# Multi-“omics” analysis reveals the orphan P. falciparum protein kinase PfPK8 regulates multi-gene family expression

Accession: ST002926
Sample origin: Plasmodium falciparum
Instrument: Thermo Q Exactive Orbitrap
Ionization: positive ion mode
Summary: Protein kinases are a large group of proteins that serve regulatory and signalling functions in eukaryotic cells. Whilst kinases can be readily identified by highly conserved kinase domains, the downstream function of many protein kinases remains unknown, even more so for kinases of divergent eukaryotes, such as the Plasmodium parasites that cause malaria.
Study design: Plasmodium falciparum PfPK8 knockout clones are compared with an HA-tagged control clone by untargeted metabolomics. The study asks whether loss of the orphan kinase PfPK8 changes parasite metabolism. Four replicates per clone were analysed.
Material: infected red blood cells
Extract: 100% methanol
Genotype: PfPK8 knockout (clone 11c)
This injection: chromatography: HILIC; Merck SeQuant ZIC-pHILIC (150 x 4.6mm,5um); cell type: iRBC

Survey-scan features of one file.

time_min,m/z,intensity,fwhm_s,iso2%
15.45,142.948,1.2e5,6,-
15.47,211.084,9.8e5,9,-
15.47,292.114,8.1e5,8,-
15.47,144.138,4.9e5,337,-
15.47,130.966,2.4e5,12,-
15.47,169.086,2.1e5,168,-
15.47,239.139,1.9e5,240,-
15.47,245.186,1.9e5,132,-
15.47,235.172,1.8e5,21,-
15.47,351.250,1.7e5,9,-
15.47,345.140,1.5e5,10,-
15.47,114.091,1.5e5,62,-
15.47,412.304,1.3e5,14,-
15.47,285.241,1.3e5,9,-
15.47,188.128,1.3e5,74,-
15.47,85.064,1.3e5,370,-
15.47,389.254,1.2e5,22,-
15.47,132.965,1.2e5,4,-
15.47,260.169,1.1e5,14,-
15.47,326.281,1.1e5,16,-
15.48,306.059,4.3e5,6,-
15.48,120.966,2.7e5,13,-
15.48,256.928,2.5e5,8,-
15.48,218.943,2.0e5,9,-
15.48,192.138,1.9e5,158,-
15.48,302.899,1.1e5,8,-
15.50,221.077,6.0e5,14,-
15.50,213.016,1.6e5,10,-
15.50,394.104,1.2e5,6,-
15.52,414.883,3.2e5,13,-
15.52,340.717,2.4e5,30,-
15.52,227.677,2.3e5,48,-
15.52,336.894,2.1e5,12,-
15.52,453.276,1.9e5,20,-
15.52,349.766,1.5e5,7,-
15.53,437.133,3.5e5,12,-
15.53,491.892,3.0e5,8,-
15.53,198.149,2.3e5,335,-
15.53,260.149,2.0e5,153,-
15.53,194.118,1.7e5,302,-
15.53,226.144,1.3e5,19,-
15.53,246.134,1.2e5,33,-
15.53,304.175,1.1e5,8,-
15.55,438.842,3.1e5,11,-
15.55,97.028,1.5e5,10,-
15.55,177.623,1.3e5,12,-
15.56,250.188,2.8e5,787,-
15.56,341.054,1.7e5,16,-
15.56,422.035,1.5e5,12,-
15.56,409.942,1.1e5,12,-
15.58,514.837,2.5e5,11,-
15.58,392.915,2.2e5,12,-
15.58,521.903,1.8e5,10,-
15.58,336.069,1.3e5,11,-
15.58,507.917,1.2e5,9,-
15.58,462.348,1.2e5,14,-
15.58,636.948,1.0e5,8,-
15.60,476.199,2.2e5,13,-
15.60,336.099,1.8e5,12,-
15.60,433.887,1.8e5,11,-
15.61,324.059,1.2e6,13,-
15.63,116.011,7.3e5,10,-
15.63,152.055,3.5e5,5,-
15.63,294.938,2.6e5,12,-
15.63,262.103,2.5e5,12,-
15.63,360.140,1.9e5,24,-
15.63,363.187,1.7e5,13,-
15.63,340.191,1.2e5,12,-
15.64,485.332,1.9e5,57,-
15.64,424.114,1.3e5,9,-
15.66,88.039,2.3e5,9,-
15.66,204.027,1.9e5,12,-
15.68,340.303,4.4e5,14,-
15.68,453.410,1.5e5,10,-
15.69,459.902,5.2e5,8,-
15.69,106.057,2.3e5,9,-
15.69,184.090,2.0e5,8,-
15.69,362.156,1.7e5,15,-
15.69,435.956,1.2e5,10,-
15.69,465.077,1.1e5,6,-
15.71,460.091,4.1e5,9,-
15.71,502.945,3.0e5,9,-
15.71,299.711,2.7e5,43,-
15.71,337.981,1.6e5,11,-
15.71,366.079,1.3e5,10,-
15.72,144.982,7.0e5,322,-
15.76,142.037,2.7e5,8,-
15.76,152.055,1.9e5,6,-
15.76,132.066,1.5e5,73,-
15.76,601.111,1.3e5,7,-
15.76,410.122,1.2e5,8,-
15.77,309.129,4.5e5,12,-
15.77,299.220,3.3e5,48,-
15.77,475.204,2.7e5,15,-
15.77,240.003,2.5e5,9,-
15.77,600.922,1.3e5,10,-
15.77,913.949,1.2e5,5,-
15.77,248.149,1.2e5,143,-
15.77,356.755,1.1e5,18,-
15.77,956.988,1.1e5,7,-
15.79,381.022,2.4e5,12,-
15.79,478.999,2.3e5,11,-
15.79,620.018,2.2e5,11,-
15.79,717.995,1.6e5,8,-
15.79,760.584,1.6e5,62,-
15.79,706.102,1.4e5,7,-
15.79,815.970,1.3e5,7,-
15.79,813.682,1.2e5,24,-
15.79,576.976,1.1e5,8,-
15.81,176.103,7.0e5,11,-
15.81,565.083,5.1e5,9,-
15.81,522.041,2.9e5,10,-
15.81,542.220,2.9e5,15,-
15.81,100.112,2.4e5,13,-
15.81,761.037,2.1e5,9,-
15.81,159.076,1.9e5,11,-
15.81,545.986,1.4e5,14,-
15.81,714.153,1.3e5,32,-
15.81,353.115,1.3e5,15,-
15.82,340.216,3.9e5,9,-
15.82,663.060,2.3e5,7,-
15.82,248.160,1.6e5,12,-
15.82,859.013,1.3e5,9,-
15.82,156.062,1.1e5,17,-
15.82,212.074,1.1e5,10,-
15.84,446.047,2.3e5,12,-
15.85,305.027,5.0e5,14,-
15.85,335.075,2.1e5,11,-
15.85,422.979,1.4e5,9,-
15.87,348.140,1.0e6,12,-
15.87,120.065,1.1e5,27,-
15.87,403.005,1.1e5,12,-
15.89,171.101,3.2e5,28,-
15.89,336.140,3.2e5,10,-
15.89,299.970,1.4e5,15,-
15.89,500.976,1.3e5,11,-
15.89,220.004,1.2e5,12,-
15.90,362.131,2.4e5,11,-
15.90,179.982,1.6e5,13,-
15.92,288.129,3.2e5,11,-
15.92,116.011,2.8e5,4,-
15.92,340.225,2.5e5,10,-
15.92,261.985,2.4e5,14,-
15.92,120.966,1.9e5,11,-
15.92,849.098,1.7e5,8,-
15.92,198.097,1.5e5,23,-
15.92,379.936,1.5e5,17,-
15.92,489.160,1.4e5,8,-
15.93,164.008,5.8e5,18,-
15.93,341.193,2.6e5,22,-
15.93,402.056,1.9e5,20,-
15.93,730.061,1.5e5,10,-
15.93,457.928,1.5e5,13,-
15.95,432.067,3.6e5,9,-
15.95,253.092,1.1e5,10,-
15.95,156.090,1.0e5,10,-
15.97,708.081,5.7e5,10,-
15.97,176.961,2.7e5,39,-
15.97,261.037,2.5e5,11,-
15.97,219.005,2.1e5,12,-
15.97,360.150,1.5e5,17,-
15.97,424.193,1.4e5,16,-
15.97,283.020,1.2e5,8,-
15.97,687.021,1.1e5,9,-
15.98,273.037,5.7e5,13,-
15.98,665.040,5.3e5,12,-
15.98,214.091,3.9e5,232,-
15.98,502.986,3.0e5,12,-
15.98,291.047,2.5e5,14,-
15.98,300.203,2.2e5,78,-
15.98,617.179,1.4e5,43,-
15.98,132.965,1.3e5,4,-
15.98,414.883,1.2e5,12,-
15.98,200.113,1.2e5,30,-
15.98,567.063,1.2e5,11,-
15.98,351.251,1.1e5,6,-
16.00,390.198,5.3e5,14,-
16.00,313.029,2.5e5,12,-
16.00,237.016,2.3e5,10,-
16.00,308.075,1.4e5,12,-
16.00,216.179,1.1e5,9,-
16.02,405.009,7.2e5,14,-
16.02,205.082,3.9e5,12,-
16.02,213.178,1.1e5,5,-
16.05,589.045,3.6e5,11,-
16.05,1013.120,1.2e5,9,-
16.05,391.202,1.2e5,12,-
16.05,605.016,1.1e5,13,-
16.07,508.003,4.0e5,29,-
16.07,474.183,3.8e5,22,-
16.08,319.161,3.0e5,12,-
16.08,588.086,2.5e5,13,-
16.08,417.138,1.4e5,13,-
16.10,182.058,3.4e5,12,-
16.10,366.096,1.3e5,10,-
16.12,183.086,4.5e5,69,-
16.12,319.113,3.4e5,12,-
16.12,545.044,2.6e5,12,-
16.12,185.116,1.9e5,37,-
16.12,239.106,1.6e5,9,-
16.14,324.059,7.2e5,12,-
16.14,346.041,3.0e5,12,-
16.14,327.035,1.6e5,11,-
16.14,200.068,1.6e5,10,-
16.15,469.050,4.8e5,13,-
16.15,422.036,3.1e5,14,-
16.15,207.998,2.8e5,12,-
16.15,632.076,2.4e5,9,-
16.15,112.051,1.3e5,13,-
16.19,340.303,4.9e5,5,-
16.19,404.189,2.1e5,12,-
16.19,263.013,1.6e5,14,-
16.19,307.213,1.6e5,6,-
16.19,302.899,1.5e5,10,-
16.19,156.091,1.4e5,11,-
16.19,269.194,1.2e5,33,-
16.19,664.995,1.1e5,11,-
16.21,251.629,1.2e6,12,-
16.21,230.139,1.9e5,340,-
16.21,460.166,1.3e5,16,-
16.21,567.022,1.2e5,14,-
16.22,303.178,1.2e5,6,-
16.24,502.251,9.4e5,12,4
16.24,142.590,2.4e5,22,-
16.24,487.109,1.3e5,10,-
16.24,192.070,1.2e5,7,-
16.25,290.146,1.4e5,15,-
16.29,411.114,3.1e5,13,-
16.31,367.110,1.4e5,7,-
16.31,439.143,1.2e5,20,-
16.31,480.261,1.2e5,11,-
16.31,222.109,1.1e5,8,-
16.32,213.048,2.6e5,11,-
16.32,295.094,1.3e5,11,-
16.32,509.089,1.2e5,7,-
16.34,199.032,7.1e5,11,-
16.34,442.147,3.9e5,13,-
16.34,376.182,2.7e5,14,-
16.34,215.006,2.5e5,11,-
16.34,159.040,2.4e5,10,-
16.34,339.753,1.2e5,12,-
16.36,187.126,1.3e5,634,-
16.41,305.098,4.3e5,11,-
16.41,152.057,1.9e5,12,-
16.41,289.162,1.5e5,14,-
16.41,327.080,1.5e5,9,-
16.42,386.047,5.4e5,12,-
16.42,340.224,3.4e5,20,-
16.42,261.156,3.4e5,11,-
16.42,692.273,1.5e5,11,-
16.42,402.021,1.1e5,10,-
16.44,303.048,1.6e5,23,-
16.44,443.134,1.4e5,17,-
16.44,727.123,1.1e5,6,-
16.48,250.093,2.6e5,12,-
16.49,373.047,2.1e5,12,-
16.49,200.076,1.2e5,15,-
16.49,321.058,1.1e5,11,-
16.51,372.545,1.1e6,9,-
16.51,401.140,5.3e5,15,-
16.51,171.113,4.6e5,189,-
16.51,288.129,1.8e5,11,-
16.51,302.565,1.3e5,10,-
16.51,399.089,1.3e5,17,-
16.51,341.219,1.2e5,20,-
16.51,339.754,1.2e5,8,-
16.51,334.186,1.1e5,6,-
16.51,211.144,1.1e5,30,-
16.51,130.086,1.1e5,24,-
16.53,441.110,3.9e5,12,-
16.53,298.096,3.0e5,19,-
16.53,200.201,2.6e5,325,-
16.53,100.112,2.4e5,27,-
16.53,111.044,2.3e5,134,-
16.53,227.677,2.0e5,37,-
16.53,300.108,1.7e5,13,-
16.53,258.181,1.5e5,93,-
16.53,138.055,1.5e5,10,-
16.53,585.244,1.3e5,12,-
16.53,842.057,1.2e5,12,-
16.53,190.107,1.1e5,16,-
16.53,212.074,1.0e5,40,-
16.54,234.145,1.1e6,14,-
16.54,745.085,5.1e5,14,-
16.54,261.037,4.5e5,14,-
16.54,285.145,3.1e5,9,-
16.54,396.138,2.4e5,12,-
16.54,766.064,1.6e5,13,-
16.54,293.084,1.5e5,13,-
16.54,347.249,1.3e5,6,-
16.54,150.027,1.2e5,184,-
16.54,203.007,1.2e5,53,-
16.56,283.019,6.4e5,12,-
16.58,521.065,1.1e5,7,-
16.59,278.063,5.5e5,12,-
16.59,325.160,3.7e5,12,-
16.59,376.161,2.3e5,12,-
16.59,298.993,1.5e5,10,-
16.61,225.016,2.7e5,13,-
16.61,204.027,1.1e5,13,-
16.61,127.039,1.0e5,11,-
16.63,187.000,4.2e5,13,-
16.63,291.130,2.9e5,11,-
16.63,377.166,2.6e5,11,-
16.63,208.982,2.0e5,12,-
16.63,235.148,1.1e5,11,-
16.64,304.161,6.9e5,13,-
16.64,243.026,4.8e5,16,-
16.66,142.948,1.7e5,34,-
16.68,360.140,1.8e5,13,-
16.71,260.053,2.9e5,12,-
16.71,391.182,1.4e5,13,-
16.71,265.009,1.3e5,12,-
16.73,276.155,1.1e6,20,-
16.73,306.093,1.3e5,13,-
16.73,424.192,1.2e5,8,-
16.74,262.140,3.6e5,12,-
16.74,340.314,2.2e5,28,-
16.74,453.276,1.5e5,43,-
16.74,226.116,1.2e5,12,-
16.74,404.025,1.1e5,14,-
16.74,248.124,1.1e5,14,-
16.74,340.327,1.0e5,27,-
16.76,290.098,1.6e5,16,-
16.76,277.032,1.4e5,14,-
16.80,340.081,1.0e6,12,-
16.80,449.077,6.9e5,11,9
16.80,465.051,1.6e5,10,-
16.80,746.098,1.5e5,15,-
16.80,120.966,1.2e5,8,-
16.81,362.063,1.8e5,9,-
16.86,340.224,3.2e5,19,-
16.86,346.124,1.1e5,11,-
16.88,284.222,2.2e5,784,-
16.88,120.966,2.0e5,4,-
16.88,290.146,1.8e5,10,-
16.88,600.225,1.6e5,16,-
16.88,116.011,1.6e5,4,-
16.88,143.070,1.2e5,27,-
16.88,132.965,1.2e5,4,-
16.90,285.069,2.8e5,16,-
16.90,397.132,1.1e5,6,-
16.91,383.116,1.1e6,11,-
16.91,277.103,1.0e6,12,-
16.91,474.183,1.2e5,11,-
16.93,205.068,2.4e5,51,-
16.93,529.190,1.6e5,14,-
16.93,259.092,1.4e5,10,-
16.93,88.076,1.3e5,57,-
16.93,244.079,1.2e5,15,-
16.93,232.140,1.2e5,20,-
16.98,528.187,6.5e5,12,-
16.98,283.019,3.7e5,12,-
16.98,278.064,1.5e5,9,-
17.00,298.096,1.2e5,11,-
17.01,219.027,5.0e5,12,-
17.01,352.701,1.3e5,13,-
17.03,271.054,5.4e5,12,-
17.08,287.028,1.4e5,11,-
17.10,245.077,2.0e5,12,-
17.12,247.140,2.1e5,10,-
17.12,395.123,1.8e5,12,-
17.13,635.140,8.2e5,14,16
17.13,651.114,1.7e5,12,18
17.13,749.078,1.1e5,12,-
17.15,733.107,4.2e5,14,24
17.15,484.117,1.0e5,8,-
17.16,831.077,1.8e5,14,-
17.18,713.125,2.4e5,13,-
17.18,168.990,2.3e5,12,-
17.18,453.411,1.5e5,34,-
17.20,190.972,1.2e5,12,-
17.20,186.016,1.2e5,12,-
17.20,340.192,1.2e5,10,-
17.22,318.068,1.1e5,13,-
17.23,556.138,1.3e5,10,-
17.27,217.068,1.5e5,19,-
17.32,348.756,1.2e5,25,-
17.32,203.007,1.0e5,14,-
17.39,158.154,1.6e5,312,-
17.41,337.172,2.8e5,11,-
17.41,120.966,1.8e5,10,-
17.41,116.011,1.3e5,6,-
17.41,147.065,1.3e5,12,-
17.41,200.113,1.1e5,45,-
17.42,340.315,2.1e5,19,-
17.47,142.939,2.1e5,93,-
17.47,257.932,1.2e5,17,-
17.49,212.112,7.0e5,333,-
17.49,137.983,3.1e5,17,-
17.49,235.950,1.2e5,14,-
17.51,133.028,4.5e5,14,-
17.51,310.009,3.0e5,10,-
17.53,252.977,2.2e5,15,-
17.54,248.022,2.9e5,11,-
17.54,230.995,1.2e5,10,-
17.59,279.686,1.7e5,19,-
17.59,202.997,1.2e5,26,-
17.64,193.034,1.7e5,13,-
17.64,351.251,1.2e5,7,-
